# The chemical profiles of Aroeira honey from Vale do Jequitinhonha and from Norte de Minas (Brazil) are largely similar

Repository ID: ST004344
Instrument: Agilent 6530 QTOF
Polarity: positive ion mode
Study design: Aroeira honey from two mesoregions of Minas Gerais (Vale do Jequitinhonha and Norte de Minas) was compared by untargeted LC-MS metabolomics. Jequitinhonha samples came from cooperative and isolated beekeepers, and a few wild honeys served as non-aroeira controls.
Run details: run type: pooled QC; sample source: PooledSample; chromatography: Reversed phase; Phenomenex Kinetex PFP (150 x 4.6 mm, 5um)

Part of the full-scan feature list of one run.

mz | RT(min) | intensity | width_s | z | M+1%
319.130 | 7.91 | 4.1e3 | 16 | - | -
342.149 | 7.91 | 1.2e3 | 4 | - | -
225.109 | 7.92 | 2.1e3 | 7 | - | -
217.105 | 7.92 | 1.4e3 | 13 | - | -
279.122 | 7.92 | 1.3e3 | 4 | - | -
146.059 | 7.93 | 2.7e3 | 4 | - | -
231.120 | 7.94 | 2.8e3 | 19 | - | -
363.115 | 7.94 | 1.5e3 | 4 | - | -
123.045 | 7.95 | 1.9e3 | 5 | - | -
343.135 | 7.95 | 1.1e3 | 3 | - | -
289.118 | 7.96 | 3.9e3 | 5 | - | -
479.167 | 7.96 | 2.6e3 | 3 | - | -
350.139 | 7.96 | 1.1e3 | 8 | - | -
138.093 | 7.96 | 1.6e3 | 5 | - | -
240.062 | 7.97 | 4.1e3 | 5 | - | -
108.057 | 7.97 | 3.9e3 | 4 | - | -
501.157 | 7.97 | 3.8e3 | 3 | 1 | 22
107.049 | 7.97 | 3.6e3 | 4 | - | -
149.058 | 7.97 | 3.5e3 | 4 | - | -
371.167 | 7.97 | 2.7e3 | 4 | - | -
218.080 | 7.97 | 2.0e3 | 5 | - | -
387.162 | 7.97 | 1.9e3 | 5 | 1 | 37
119.047 | 7.97 | 1.9e3 | 4 | - | -
365.105 | 7.97 | 1.9e3 | 8 | - | -
117.058 | 7.97 | 1.8e3 | 6 | - | -
363.119 | 7.97 | 1.5e3 | 15 | - | -
391.207 | 7.97 | 1.4e3 | 10 | - | -
429.135 | 7.97 | 1.3e3 | 3 | - | -
285.995 | 7.97 | 1.1e3 | 3 | - | -
147.044 | 7.97 | 1.0e3 | 5 | - | -
360.107 | 7.98 | 4.0e3 | 7 | 1 | 29
349.139 | 7.98 | 3.5e3 | 9 | - | -
234.044 | 7.98 | 3.0e3 | 4 | 1 | 18
120.056 | 7.98 | 2.9e3 | 4 | - | -
119.050 | 7.98 | 1.6e3 | 4 | - | -
359.122 | 7.98 | 1.5e3 | 6 | - | -
316.172 | 7.98 | 1.4e3 | 4 | - | -
236.132 | 7.98 | 1.2e3 | 3 | - | -
280.049 | 7.98 | 1.1e3 | 5 | - | -
178.086 | 7.98 | 1.1e3 | 2 | - | -
152.904 | 7.99 | 1.3e3 | 14 | - | -
108.080 | 7.99 | 1.2e3 | 15 | - | -
185.107 | 7.99 | 1.2e3 | 4 | - | -
320.131 | 7.99 | 1.1e3 | 11 | - | -
367.151 | 8.00 | 3.9e3 | 7 | - | -
323.161 | 8.00 | 3.8e3 | 5 | - | -
138.965 | 8.00 | 1.6e3 | 27 | - | -
234.148 | 8.00 | 1.0e3 | 7 | - | -
305.150 | 8.01 | 2.5e3 | 5 | - | -
296.149 | 8.01 | 2.3e3 | 11 | - | -
328.140 | 8.01 | 1.7e3 | 3 | - | -
368.149 | 8.01 | 1.1e3 | 7 | - | -
485.127 | 8.01 | 1.0e3 | 7 | - | -
378.119 | 8.01 | 1.8e3 | 6 | - | -
141.960 | 8.01 | 1.0e3 | 4 | - | -
152.982 | 8.02 | 1.2e3 | 15 | - | -
127.039 | 8.04 | 1.9e3 | 49 | - | -
170.996 | 8.04 | 1.5e3 | 23 | - | -
387.113 | 8.04 | 1.3e3 | 5 | - | -
165.055 | 8.05 | 1.9e3 | 6 | - | -
228.100 | 8.05 | 1.6e3 | 4 | - | -
330.184 | 8.05 | 1.2e3 | 4 | - | -
216.980 | 8.05 | 1.1e3 | 10 | - | -
309.098 | 8.06 | 4.1e3 | 7 | - | -
314.161 | 8.06 | 1.5e3 | 12 | - | -
368.103 | 8.06 | 1.3e3 | 4 | - | -
116.933 | 8.06 | 1.3e3 | 12 | - | -
306.097 | 8.06 | 1.3e3 | 4 | - | -
334.109 | 8.06 | 1.2e3 | 4 | - | -
469.131 | 8.07 | 1.4e3 | 4 | - | -
166.959 | 8.07 | 1.2e3 | 18 | - | -
529.203 | 8.07 | 4.6e3 | 9 | 1 | 23
258.077 | 8.07 | 2.3e3 | 4 | - | -
289.091 | 8.07 | 1.9e3 | 7 | - | -
258.079 | 8.08 | 1.6e3 | 5 | - | -
123.117 | 8.08 | 1.1e3 | 19 | - | -
213.186 | 8.08 | 1.0e3 | 6 | - | -
158.998 | 8.08 | 1.0e3 | 20 | - | -
329.172 | 8.09 | 3.0e3 | 12 | - | -
579.295 | 8.09 | 1.7e3 | 4 | - | -
273.184 | 8.09 | 1.6e3 | 14 | - | -
105.035 | 8.09 | 1.4e3 | 9 | - | -
317.114 | 8.09 | 1.2e3 | 7 | - | -
236.149 | 8.09 | 1.2e3 | 7 | - | -
167.032 | 8.09 | 1.1e3 | 11 | - | -
323.110 | 8.09 | 1.1e3 | 5 | - | -
121.029 | 8.10 | 4.4e3 | 7 | - | -
315.157 | 8.10 | 3.0e3 | 11 | - | -
261.045 | 8.10 | 1.5e3 | 8 | - | -
238.109 | 8.10 | 1.4e3 | 6 | - | -
132.081 | 8.11 | 3.8e3 | 5 | - | -
178.087 | 8.11 | 3.3e3 | 4 | - | -
279.159 | 8.11 | 2.1e3 | 9 | - | -
116.931 | 8.11 | 1.8e3 | 21 | - | -
128.070 | 8.11 | 1.6e3 | 4 | - | -
363.114 | 8.11 | 1.2e3 | 9 | - | -
236.131 | 8.11 | 1.1e3 | 7 | - | -
207.032 | 8.11 | 1.0e3 | 18 | - | -
297.239 | 8.12 | 3.3e3 | 10 | - | -
393.297 | 8.12 | 2.1e3 | 19 | - | -
943.990 | 8.12 | 1.4e3 | 16 | - | -
227.125 | 8.12 | 2.4e3 | 6 | 1 | 22
325.271 | 8.12 | 1.3e3 | 11 | - | -
104.050 | 8.13 | 1.5e3 | 6 | - | -
223.062 | 8.13 | 1.1e3 | 12 | - | -
167.035 | 8.13 | 1.1e3 | 28 | - | -
242.093 | 8.14 | 3.0e3 | 3 | - | -
217.106 | 8.14 | 1.3e3 | 8 | - | -
107.050 | 8.14 | 1.2e3 | 5 | - | -
136.078 | 8.15 | 1.6e3 | 6 | - | -
431.181 | 8.15 | 1.5e3 | 6 | - | -
109.029 | 8.15 | 1.1e3 | 20 | - | -
161.062 | 8.16 | 2.4e3 | 7 | - | -
356.138 | 8.16 | 1.4e3 | 4 | - | -
353.303 | 8.16 | 1.2e3 | 14 | - | -
333.149 | 8.16 | 1.1e3 | 7 | - | -
135.081 | 8.17 | 4.0e3 | 5 | - | -
320.186 | 8.17 | 2.1e3 | 5 | 1 | 36
152.981 | 8.17 | 1.3e3 | 6 | - | -
432.184 | 8.17 | 1.2e3 | 4 | - | -
105.070 | 8.18 | 4.3e3 | 6 | - | -
257.092 | 8.18 | 3.0e3 | 4 | - | -
153.137 | 8.18 | 1.7e3 | 5 | - | -
266.140 | 8.18 | 2.8e3 | 4 | 1 | 27
204.063 | 8.18 | 1.5e3 | 4 | - | -
144.101 | 8.18 | 1.2e3 | 9 | - | -
328.138 | 8.19 | 1.8e3 | 5 | - | -
138.966 | 8.19 | 1.1e3 | 10 | - | -
201.103 | 8.20 | 4.5e3 | 4 | - | -
327.134 | 8.20 | 4.1e3 | 5 | - | -
273.121 | 8.20 | 1.2e3 | 6 | - | -
334.107 | 8.20 | 1.1e3 | 8 | - | -
380.134 | 8.21 | 1.2e3 | 5 | - | -
121.101 | 8.22 | 1.7e3 | 6 | - | -
323.112 | 8.22 | 1.1e3 | 8 | - | -
137.965 | 8.22 | 1.0e3 | 11 | - | -
225.109 | 8.23 | 3.5e3 | 8 | - | -
139.112 | 8.23 | 1.1e3 | 5 | - | -
382.150 | 8.23 | 1.1e3 | 7 | - | -
124.040 | 8.23 | 1.1e3 | 23 | - | -
371.168 | 8.23 | 4.4e3 | 6 | - | -
451.169 | 8.23 | 2.4e3 | 5 | 1 | 37
148.076 | 8.23 | 2.2e3 | 5 | - | -
107.084 | 8.23 | 1.4e3 | 7 | - | -
167.107 | 8.24 | 1.7e3 | 6 | - | -
134.942 | 8.24 | 1.4e3 | 11 | - | -
126.948 | 8.24 | 1.3e3 | 12 | - | -
321.145 | 8.25 | 3.0e3 | 8 | - | -
111.044 | 8.25 | 1.4e3 | 28 | - | -
152.903 | 8.25 | 1.2e3 | 20 | - | -
156.078 | 8.25 | 1.2e3 | 14 | - | -
217.102 | 8.26 | 1.3e3 | 5 | - | -
158.060 | 8.26 | 1.2e3 | 10 | - | -
151.111 | 8.26 | 1.2e3 | 15 | - | -
331.130 | 8.27 | 4.4e3 | 10 | - | -
218.066 | 8.27 | 2.1e3 | 6 | - | -
465.187 | 8.27 | 1.2e3 | 4 | - | -
198.091 | 8.27 | 1.1e3 | 4 | - | -
303.137 | 8.28 | 3.4e3 | 8 | - | -
276.123 | 8.28 | 3.1e3 | 7 | 1 | 28
332.116 | 8.28 | 2.2e3 | 4 | - | -
162.055 | 8.28 | 1.4e3 | 4 | - | -
227.124 | 8.28 | 1.4e3 | 10 | - | -
368.207 | 8.28 | 1.3e3 | 5 | - | -
258.114 | 8.28 | 1.2e3 | 11 | - | -
156.081 | 8.28 | 1.2e3 | 6 | - | -
237.131 | 8.28 | 1.8e3 | 6 | - | -
174.077 | 8.28 | 1.2e3 | 12 | - | -
146.060 | 8.29 | 4.2e3 | 5 | - | -
165.065 | 8.29 | 2.3e3 | 4 | - | -
153.054 | 8.29 | 2.1e3 | 4 | - | -
135.044 | 8.30 | 2.0e3 | 6 | - | -
378.121 | 8.30 | 1.9e3 | 6 | - | -
132.080 | 8.30 | 1.7e3 | 9 | - | -
211.087 | 8.30 | 1.7e3 | 4 | - | -
317.187 | 8.30 | 1.6e3 | 4 | - | -
180.065 | 8.30 | 1.4e3 | 4 | - | -
119.074 | 8.30 | 1.3e3 | 7 | - | -
290.115 | 8.31 | 2.1e3 | 5 | - | -
301.191 | 8.31 | 1.3e3 | 3 | - | -
144.102 | 8.31 | 1.2e3 | 14 | - | -
138.964 | 8.32 | 1.3e3 | 29 | - | -
398.179 | 8.32 | 1.1e3 | 5 | - | -
332.119 | 8.33 | 1.5e3 | 9 | - | -
410.137 | 8.34 | 2.0e3 | 4 | - | -
257.188 | 8.34 | 1.3e3 | 5 | - | -
355.186 | 8.34 | 2.2e3 | 4 | - | -
329.114 | 8.34 | 1.9e3 | 8 | - | -
145.085 | 8.34 | 1.3e3 | 9 | - | -
133.063 | 8.35 | 1.5e3 | 4 | - | -
208.105 | 8.35 | 1.4e3 | 6 | - | -
185.109 | 8.36 | 1.2e3 | 11 | - | -
259.080 | 8.36 | 1.1e3 | 8 | - | -
217.105 | 8.37 | 1.3e3 | 12 | - | -
369.152 | 8.37 | 1.1e3 | 7 | - | -
207.033 | 8.37 | 1.1e3 | 18 | - | -
353.302 | 8.37 | 1.1e3 | 8 | - | -
128.951 | 8.38 | 2.8e3 | 47 | - | -
334.104 | 8.38 | 1.3e3 | 6 | - | -
274.109 | 8.39 | 2.5e3 | 4 | - | -
